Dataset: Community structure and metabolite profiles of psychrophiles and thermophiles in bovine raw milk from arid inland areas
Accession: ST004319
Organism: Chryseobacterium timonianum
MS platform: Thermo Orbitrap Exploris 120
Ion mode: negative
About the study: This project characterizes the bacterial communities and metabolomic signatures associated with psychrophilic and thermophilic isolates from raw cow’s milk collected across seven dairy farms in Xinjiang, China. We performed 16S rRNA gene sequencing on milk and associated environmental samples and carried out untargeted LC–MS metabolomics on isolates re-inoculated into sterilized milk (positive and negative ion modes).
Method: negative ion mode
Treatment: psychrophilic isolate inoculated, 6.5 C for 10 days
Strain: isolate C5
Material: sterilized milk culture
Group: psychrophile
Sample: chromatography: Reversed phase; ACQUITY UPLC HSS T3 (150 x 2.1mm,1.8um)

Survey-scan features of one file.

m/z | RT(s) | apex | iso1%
929.607 | 333 | 2.3e4 | -
730.541 | 333 | 2.3e4 | -
138.971 | 333 | 2.2e4 | -
327.255 | 333 | 2.2e4 | -
683.010 | 333 | 2.2e4 | -
411.146 | 333 | 2.0e4 | -
158.083 | 333 | 2.0e4 | -
460.206 | 333 | 1.8e4 | -
479.019 | 333 | 1.8e4 | -
929.197 | 334 | 7.9e4 | 34
281.126 | 334 | 6.6e4 | -
597.228 | 334 | 5.2e4 | -
375.276 | 334 | 4.2e4 | -
566.277 | 334 | 4.1e4 | -
877.500 | 334 | 2.9e4 | -
600.044 | 334 | 2.7e4 | -
314.896 | 334 | 2.2e4 | -
747.245 | 334 | 2.2e4 | -
771.281 | 334 | 2.0e5 | 52
729.234 | 334 | 9.5e4 | 39
394.153 | 334 | 6.5e4 | -
367.133 | 334 | 6.1e4 | -
316.780 | 334 | 5.2e4 | -
531.119 | 334 | 5.2e4 | -
849.258 | 334 | 4.5e4 | 84
664.415 | 334 | 3.9e4 | -
619.358 | 334 | 3.6e4 | -
833.516 | 334 | 2.9e4 | -
407.105 | 334 | 2.9e4 | -
138.890 | 334 | 2.1e4 | -
162.049 | 334 | 2.0e4 | -
485.329 | 334 | 1.9e4 | -
145.051 | 334 | 1.7e4 | -
427.078 | 334 | 7.7e4 | -
483.140 | 334 | 7.1e4 | -
377.162 | 334 | 6.7e4 | -
641.339 | 334 | 6.2e4 | -
437.056 | 334 | 6.0e4 | -
365.176 | 334 | 4.7e4 | -
155.866 | 334 | 4.5e4 | -
